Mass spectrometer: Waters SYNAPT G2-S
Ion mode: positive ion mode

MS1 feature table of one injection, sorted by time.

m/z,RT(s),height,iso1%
123.100,641,2.3e2,-
241.179,641,2.0e2,-
553.376,645,1.0e3,-
566.889,645,4.1e2,-
263.161,645,2.9e2,-
796.728,645,2.7e2,-
361.234,645,2.6e2,-
141.102,645,2.0e2,-
832.694,645,2.0e2,-
206.140,645,1.3e2,-
311.125,649,2.2e3,11
215.088,649,7.0e2,-
817.660,649,6.7e2,-
269.208,649,3.2e2,-
379.111,653,5.4e2,-
446.887,653,4.7e2,-
829.708,653,4.4e2,-
207.112,653,4.1e2,-
177.113,653,3.9e2,-
817.702,653,3.1e2,-
120.080,653,2.5e2,-
760.820,653,2.4e2,-
173.107,653,2.4e2,-
228.231,653,2.0e2,-
127.087,653,1.8e2,-
302.164,653,1.8e2,-
703.542,653,1.7e2,-
577.514,653,1.5e2,-
157.084,657,4.6e2,-
114.066,657,3.9e2,-
831.693,657,3.1e2,-
350.253,657,2.5e2,-
436.854,657,2.3e2,-
299.180,657,2.2e2,-
195.121,657,2.1e2,-
331.223,657,1.6e2,-
303.141,657,1.6e2,-
582.397,660,1.0e3,-
842.722,660,1.0e3,-
177.101,660,1.6e2,-
166.122,660,1.6e2,-
253.139,660,1.5e2,-
231.139,660,1.4e2,-
457.268,665,4.6e2,-
307.149,665,2.6e2,-
359.204,668,2.9e2,-
836.758,668,2.5e2,-
275.161,668,2.3e2,-
122.071,668,2.2e2,-
165.138,668,2.2e2,-
281.133,668,1.6e2,-
200.183,668,1.5e2,-
771.605,673,5.5e2,43
285.130,673,4.9e2,-
843.667,673,4.0e2,-
488.869,673,3.1e2,-
174.938,673,2.9e2,-
422.879,673,2.6e2,-
214.253,673,2.5e2,-
271.114,673,2.1e2,-
149.070,673,1.9e2,-
305.207,673,1.8e2,-
206.190,673,1.6e2,-
267.155,673,1.5e2,-
244.125,673,1.2e2,-
271.150,676,1.1e3,-
297.236,676,7.1e2,-
608.940,676,4.0e2,-
302.076,676,3.9e2,-
249.181,676,3.0e2,-
207.123,676,2.2e2,-
310.911,676,2.2e2,-
312.256,676,2.1e2,-
363.248,676,1.9e2,-
245.098,681,9.0e2,-
111.091,681,8.5e2,-
137.107,681,6.9e2,-
201.110,681,4.0e2,-
106.950,681,4.0e2,-
178.121,681,3.8e2,-
351.100,681,3.6e2,-
138.091,681,3.4e2,-
100.075,681,2.9e2,-
259.150,681,2.8e2,-
192.113,681,2.7e2,-
200.237,681,2.6e2,-
263.196,681,2.6e2,-
227.122,681,2.0e2,-
206.127,681,2.0e2,-
745.585,681,1.7e2,-
773.651,681,1.6e2,-
235.166,681,1.4e2,-
250.177,684,3.5e2,-
796.738,684,3.0e2,-
287.146,684,2.7e2,-
455.311,688,5.5e2,-
114.091,688,3.7e2,-
277.103,688,2.7e2,-
354.893,688,2.4e2,-
319.222,688,1.9e2,-
247.092,688,1.8e2,-
180.067,688,1.7e2,-
191.117,688,1.7e2,-
210.083,688,1.5e2,-
832.684,692,5.0e2,-
165.116,692,3.9e2,-
349.180,692,3.4e2,-
692.833,692,2.8e2,-
262.113,692,2.6e2,-
308.205,692,2.5e2,-
192.172,692,2.2e2,-
385.230,692,1.9e2,-
310.205,692,1.9e2,-
126.085,692,1.9e2,-
361.245,692,1.8e2,-
661.460,696,1.7e3,-
829.705,696,4.0e2,-
442.303,696,3.9e2,-
304.297,696,2.5e2,-
237.109,696,2.4e2,-
126.066,696,2.3e2,-
172.112,696,2.2e2,-
285.132,696,1.7e2,-
232.896,700,4.5e2,-
350.251,700,3.7e2,-
180.112,700,3.0e2,-
446.883,700,2.9e2,-
192.139,700,2.6e2,-
410.852,700,2.2e2,-
184.111,700,2.0e2,-
180.101,700,2.0e2,-
845.687,700,2.0e2,-
269.207,700,2.0e2,-
299.146,700,1.6e2,-
315.120,700,1.4e2,-
817.658,704,5.9e2,-
842.709,704,4.5e2,-
175.133,704,4.3e2,-
134.071,704,3.2e2,-
153.113,704,2.8e2,-
277.176,704,2.6e2,-
291.154,704,2.4e2,-
290.073,704,2.3e2,-
302.146,704,2.3e2,-
221.077,704,1.6e2,-
242.846,704,1.6e2,-
159.090,704,1.5e2,-
237.144,704,1.3e2,-
235.129,709,4.3e2,-
833.684,709,2.6e2,-
167.092,709,2.0e2,-
259.094,709,1.8e2,-
603.532,709,1.8e2,-
323.122,709,1.7e2,-
849.777,709,1.7e2,-
263.124,709,1.4e2,-
469.325,712,1.0e3,34
236.166,712,7.2e2,-
221.114,712,3.4e2,-
367.147,712,2.8e2,-
269.135,712,2.7e2,-
181.094,712,2.7e2,-
152.106,712,1.7e2,-
313.160,715,4.0e2,-
836.764,715,3.1e2,-
316.180,715,2.9e2,-
357.145,720,1.3e3,20
848.770,720,6.1e2,-
669.460,720,4.1e2,-
425.131,720,3.3e2,-
193.130,720,3.3e2,-
220.108,720,2.4e2,-
326.377,720,2.3e2,-
729.671,723,5.8e2,-
375.210,723,3.6e2,-
817.721,723,3.4e2,-
224.027,723,3.1e2,-
309.167,723,1.9e2,-
138.102,728,7.9e2,-
232.168,728,2.9e2,-
249.144,728,2.9e2,-
214.111,728,2.5e2,-
191.128,728,2.4e2,-
166.119,728,2.4e2,-
331.221,728,1.8e2,-
234.892,728,1.8e2,-
351.098,728,1.8e2,-
624.843,728,1.7e2,-
367.137,728,1.2e2,-
287.144,732,3.1e2,-
226.215,732,1.8e2,-
352.901,732,1.5e2,-
201.108,736,5.4e2,-
810.747,736,5.0e2,-
136.022,736,4.4e2,-
803.700,736,4.0e2,-
305.155,736,3.8e2,-
550.626,736,3.4e2,-
291.158,736,3.3e2,-
257.100,736,3.0e2,-
797.735,736,2.6e2,-
202.133,736,2.4e2,-
483.341,736,2.3e2,-
259.151,736,2.3e2,-
412.850,736,1.9e2,-
195.124,736,1.3e2,-
355.149,740,3.9e2,-
295.150,740,2.8e2,-
352.891,740,2.7e2,-
229.103,743,4.3e2,-
282.220,743,4.1e2,-
164.118,743,3.5e2,-
295.184,743,2.9e2,-
126.086,743,2.7e2,-
329.154,743,2.3e2,-
153.101,743,1.9e2,-
175.123,743,1.8e2,-
193.132,748,5.7e2,-
772.611,748,2.8e2,-
149.022,748,2.3e2,-
252.194,748,2.0e2,-
180.065,748,1.7e2,-
254.139,748,1.7e2,-
252.879,748,1.6e2,-
264.193,748,1.5e2,-
132.080,748,1.5e2,-
349.269,748,1.4e2,-
251.124,751,4.5e2,-
745.585,751,3.8e2,-
302.078,751,3.6e2,-
730.680,751,3.6e2,-
167.118,751,3.4e2,-
294.171,751,2.8e2,-
200.235,751,2.4e2,-
139.123,751,2.4e2,-
327.248,751,2.4e2,-
385.293,751,2.2e2,-
829.731,751,2.0e2,-
259.166,751,1.9e2,-
816.699,756,1.3e3,-
123.091,756,1.2e3,-
601.516,756,3.5e2,-
291.154,756,2.5e2,-
394.296,756,2.5e2,-
151.097,756,2.4e2,-
342.865,756,1.7e2,-
355.284,759,6.4e2,-
274.169,759,4.4e2,-
147.091,759,3.1e2,-
773.659,759,2.9e2,-
206.190,759,2.5e2,-
172.110,759,2.4e2,-
368.423,759,2.2e2,-
773.610,759,2.2e2,-
179.117,759,2.2e2,-
168.113,759,1.9e2,-
154.096,759,1.6e2,-
127.086,759,1.5e2,-
828.705,764,9.4e2,-
848.762,764,7.2e2,55
810.751,764,7.1e2,-
745.594,764,5.3e2,73
144.081,764,5.3e2,-
366.134,764,5.0e2,-
354.282,764,4.7e2,-
165.102,764,4.5e2,-
207.097,764,4.0e2,-
136.075,764,3.1e2,-
566.325,764,2.6e2,-
192.150,764,2.0e2,-
703.542,764,1.9e2,-
603.531,764,1.8e2,-
663.452,767,2.1e3,-
285.129,767,3.9e2,-
231.124,767,3.4e2,-
831.689,767,3.2e2,-
223.094,767,2.5e2,-
295.187,767,2.2e2,-
125.090,771,6.6e2,-
771.604,771,6.1e2,-
152.118,771,5.0e2,-
536.640,771,4.2e2,-
265.140,771,3.1e2,-
152.082,771,3.0e2,-
316.180,771,2.9e2,-
570.955,771,2.8e2,-
123.100,771,2.7e2,-
190.133,771,2.3e2,-
134.096,771,2.2e2,-
822.756,771,2.2e2,-
231.097,771,1.3e2,-
483.177,775,7.8e2,-
187.093,775,5.6e2,-
796.733,775,4.3e2,-
153.113,775,2.9e2,-
823.750,775,2.9e2,-
307.152,775,2.7e2,-
249.180,775,2.3e2,-
329.208,775,2.3e2,-
308.205,775,2.1e2,-
521.966,775,2.1e2,-
104.071,775,2.0e2,-
194.128,775,1.9e2,-
306.239,775,1.2e2,-
230.247,779,6.4e2,-
811.751,779,5.1e2,-
287.145,779,3.7e2,-
176.116,779,2.8e2,-
161.018,779,2.4e2,-
221.074,779,2.3e2,-
289.125,783,2.7e2,-
331.223,783,2.1e2,-
311.217,783,2.1e2,-
319.222,783,2.1e2,-
299.180,783,1.8e2,-
241.102,783,1.7e2,-
189.049,783,1.7e2,-
399.174,787,6.4e2,-
177.113,787,4.6e2,-
399.305,787,2.7e2,-
242.847,787,2.5e2,-
201.107,787,2.4e2,-
273.166,792,2.2e3,-
360.242,792,1.3e3,35
165.113,792,8.8e2,-
729.667,792,8.4e2,-
233.078,792,7.4e2,-
247.165,792,7.4e2,-
317.134,792,6.7e2,-
174.128,792,6.5e2,-
439.148,792,6.2e2,-
331.209,792,5.7e2,-
369.886,792,5.3e2,-
273.093,792,4.7e2,-
107.060,792,4.7e2,-
261.145,792,4.2e2,-
803.691,792,4.2e2,-
273.130,792,3.7e2,-
133.076,792,3.3e2,-
313.233,792,3.1e2,-
107.966,795,2.1e3,-
122.096,795,1.9e3,-
243.940,795,1.6e3,-
110.071,795,1.2e3,-
105.954,795,9.8e2,-
437.872,795,9.6e2,-
301.161,795,7.7e2,-
178.121,795,7.1e2,-
231.121,795,7.1e2,-
252.875,795,5.8e2,-
342.866,795,5.1e2,-
175.954,795,4.6e2,-
144.982,799,1.5e3,-
271.165,799,1.2e3,-
189.113,799,9.9e2,-
121.039,799,6.3e2,-
133.063,803,7.6e2,-
146.980,803,6.2e2,-
290.073,803,4.1e2,-
122.964,807,1.4e3,-
121.958,807,1.3e3,-
139.923,807,1.2e3,-
141.920,807,9.4e2,-
156.890,807,9.2e2,-
137.964,807,8.7e2,-
107.959,807,5.4e2,-
123.955,807,5.2e2,-
154.966,812,2.3e2,-
104.008,815,4.7e2,-
177.958,815,2.9e2,-
141.958,820,2.1e3,-
102.013,820,1.8e3,-
111.968,820,1.0e3,-
239.956,820,6.0e2,-
139.964,820,3.0e2,-
202.895,820,2.6e2,-
280.095,820,1.8e2,-
114.963,823,5.3e2,-
162.937,823,4.9e2,-
160.964,823,4.3e2,-
258.885,823,3.8e2,-
217.106,823,3.1e2,-
301.849,823,2.5e2,-
186.900,823,1.9e2,-
124.955,827,6.5e2,-
287.921,827,4.8e2,-
181.986,827,3.8e2,-
369.832,827,3.7e2,-
100.932,827,3.3e2,-
156.041,827,2.9e2,-
297.832,827,2.7e2,-
252.892,827,2.7e2,-
149.905,831,8.0e2,-
191.930,831,7.2e2,-
262.855,831,6.9e2,-
192.919,831,6.1e2,-
210.939,831,6.0e2,-
168.916,831,4.9e2,-
293.854,831,2.9e2,-
408.854,831,2.7e2,-
